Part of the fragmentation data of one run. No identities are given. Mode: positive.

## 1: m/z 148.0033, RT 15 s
strong (>30%): 84.0435
medium (5-30%): 84.0789 130.0482

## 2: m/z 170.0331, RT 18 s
strong (>30%): 134.0592 152.0711
medium (5-30%): 79.0566 81.0590 105.0019 105.0443 106.0516 106.0660 124.0727 135.0654 153.0720 170.0351
weak (<5%): 86.9926 149.0338

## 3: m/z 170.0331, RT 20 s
strong (>30%): 134.0595 152.0710
medium (5-30%): 77.0409 79.0517 101.0186 106.0636 110.0724 118.0350 124.0754 137.0252 137.0441 138.0432 153.0692
weak (<5%): 123.0154 123.0665

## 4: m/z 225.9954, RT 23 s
strong (>30%): 174.9838 184.0099 202.9801
medium (5-30%): 77.0072 84.0835 84.9589 101.0206 105.0411 105.9996 116.0072 123.0548 124.9645 126.0203 131.0029 142.0865 148.0773 149.0298 152.9682 156.9709 163.9823 166.0010 166.9582 167.9984 170.1135 172.9527 175.9870 176.9790 180.9536 184.9683 185.0194 189.0007 191.9652 191.9912 214.9811 215.9633 216.9654

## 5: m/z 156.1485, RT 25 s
strong (>30%): 85.0763 105.0017
medium (5-30%): 82.0516 83.0599 106.0042 110.0672 118.0358 118.9214 121.0309 128.9851 131.0310 132.9588 138.9627 147.0307
weak (<5%): 121.0015 136.9298

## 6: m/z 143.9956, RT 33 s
strong (>30%): 84.9582 123.0127
medium (5-30%): 84.0444 86.0571 97.9454 102.9643 102.9814 113.0283 120.9579 126.0336

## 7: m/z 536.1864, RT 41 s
strong (>30%): 136.0607
medium (5-30%): 137.0459 138.0478 268.1036

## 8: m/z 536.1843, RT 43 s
strong (>30%): 136.0609
medium (5-30%): 137.0473 268.1055

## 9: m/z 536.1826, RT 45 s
strong (>30%): 136.0610
medium (5-30%): 137.0455 268.1039

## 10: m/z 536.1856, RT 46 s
strong (>30%): 136.0607
medium (5-30%): 137.0452 137.0641 268.1024

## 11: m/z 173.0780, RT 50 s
strong (>30%): 84.0794 84.9595
medium (5-30%): 74.9742 87.9493 97.0051 97.9656 102.9674 103.9582 109.0684 114.9689 117.9409 118.9211 119.0025 120.9769 129.0219 138.9932 139.0269 146.0210 148.9753 154.9421 154.9659
weak (<5%): 87.0426

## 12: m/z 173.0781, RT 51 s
strong (>30%): 84.9582
medium (5-30%): 78.9946 83.0492 84.0181 84.0813 85.9642 97.0062 100.9432 102.9693 103.0087 105.9336 120.9847 126.9952 140.0289 144.0003 147.9994 157.0761 173.0766
weak (<5%): 88.9903

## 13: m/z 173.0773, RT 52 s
strong (>30%): 84.9587
medium (5-30%): 74.9520 78.9975 84.0788 90.9023 95.0814 96.0796 102.9698 104.0088 106.0262 110.0688 128.9870 130.0654 131.9132 138.9899 152.9624

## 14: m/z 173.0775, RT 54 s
strong (>30%): 84.0808 84.9578
medium (5-30%): 97.0059 97.9866 102.9702 105.0953 120.9791 121.9617 122.0211 124.0731 165.1068

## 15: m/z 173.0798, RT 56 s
strong (>30%): 84.0805 84.9595
medium (5-30%): 86.9650 102.9693 119.0212 119.9510 122.0103 128.9523 130.0892 130.9651 132.0408 132.9511 136.8986 136.9313 136.9515 146.9566 170.9613 173.0779
weak (<5%): 157.0631

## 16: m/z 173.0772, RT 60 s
strong (>30%): 84.9601
medium (5-30%): 74.9516 84.0766 86.9913 88.0755 107.9481 119.0005 120.9773 125.9884 126.9945 127.1013 128.0182 138.9920 145.0189
weak (<5%): 101.1129 102.9667

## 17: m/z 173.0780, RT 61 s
strong (>30%): 84.0807 84.9578 102.9703
medium (5-30%): 96.0781 97.0075 107.9548 110.0737 110.0876 114.9711 117.9368 118.9214 125.9599 132.9627 138.9919 144.9897 150.0173
weak (<5%): 120.8408

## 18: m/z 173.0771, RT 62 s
strong (>30%): 84.9591
medium (5-30%): 83.0474 84.0821 85.0649 108.9875 116.9580 122.0194 125.9593 126.9532 128.0384 130.1004 131.0921 138.9911 145.9655 158.0556 159.9669 165.0022 173.0802
weak (<5%): 102.9651 106.0254 119.9934 136.9301

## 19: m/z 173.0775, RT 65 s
strong (>30%): 84.9588
medium (5-30%): 86.9649 96.0512 103.9606 110.9715 116.9307 119.0570 120.9788 127.0006 129.1037 131.0890 131.9788 139.0000 140.9956 146.9616 162.0088 173.0785
weak (<5%): 102.9683 137.8237

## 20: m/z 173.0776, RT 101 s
strong (>30%): 84.9594 102.9691
medium (5-30%): 79.0552 80.9887 97.0404 108.9131 112.0420 112.9724 132.9026 143.0849 173.0813
weak (<5%): 103.0241

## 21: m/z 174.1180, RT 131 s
strong (>30%): 84.0794
medium (5-30%): 79.0524 84.9613 85.9441 86.9558 97.0047 103.0250 112.0924 116.0662 117.0095 123.0131 128.0170 130.0850 132.0018 150.0121 156.0450 156.1398 157.0692 161.0667

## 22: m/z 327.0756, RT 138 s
strong (>30%): 134.0465 247.1189
medium (5-30%): 84.0801 86.0951 106.0527 108.0683 120.0785 133.0617 135.0519 149.0721 175.0740 200.0684 248.1200 327.0749
weak (<5%): 81.0426 124.0507 147.0808 158.0512 215.0905

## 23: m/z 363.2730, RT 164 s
strong (>30%): 155.0183 171.0134
medium (5-30%): 79.0196 84.0790 121.0129 131.0874 137.0087 138.0064 139.0236 145.1006 153.0021 154.0005 156.9960 172.0133 172.9883 173.0152 251.1462
weak (<5%): 81.0696 84.0432 91.0529 118.9957 119.0821 161.0976 252.1517

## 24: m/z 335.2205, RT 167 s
strong (>30%): 79.0524 84.0806 91.0528 93.0694 105.0682 109.0644 123.0778 129.0695 135.1127 143.0858 335.2203
medium (5-30%): 80.0431 84.0505 95.0496 107.0810 113.0583 118.0474 124.9973 131.0633 132.1051 136.0851 143.0021 155.0901 159.0768 161.1385 165.0314 171.0095 180.1028 190.0158 196.8634 197.1337 206.1013 219.1265 236.0984 262.1501 272.1620

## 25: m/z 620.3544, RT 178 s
strong (>30%): 86.0959 184.0726
medium (5-30%): 124.9987 620.3560
weak (<5%): 98.9835

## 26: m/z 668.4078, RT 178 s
strong (>30%): 184.0727
medium (5-30%): 86.0955 124.9989 185.0769

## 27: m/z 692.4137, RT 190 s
strong (>30%): 184.0732
medium (5-30%): 86.0963 124.9997 185.0771

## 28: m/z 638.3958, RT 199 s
strong (>30%): 184.0727
medium (5-30%): 86.0958 124.9990 185.0753 638.3983
weak (<5%): 98.9829 341.3052

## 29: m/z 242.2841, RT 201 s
strong (>30%): 242.2849
medium (5-30%): 83.0859 161.9712 182.0810 200.1234

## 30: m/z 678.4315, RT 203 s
strong (>30%): 184.0728
medium (5-30%): 86.0958 124.9994 185.0751

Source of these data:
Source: Mus musculus
Mass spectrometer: maXis
Health: uninfected control
Material: heart tissue
Dataset: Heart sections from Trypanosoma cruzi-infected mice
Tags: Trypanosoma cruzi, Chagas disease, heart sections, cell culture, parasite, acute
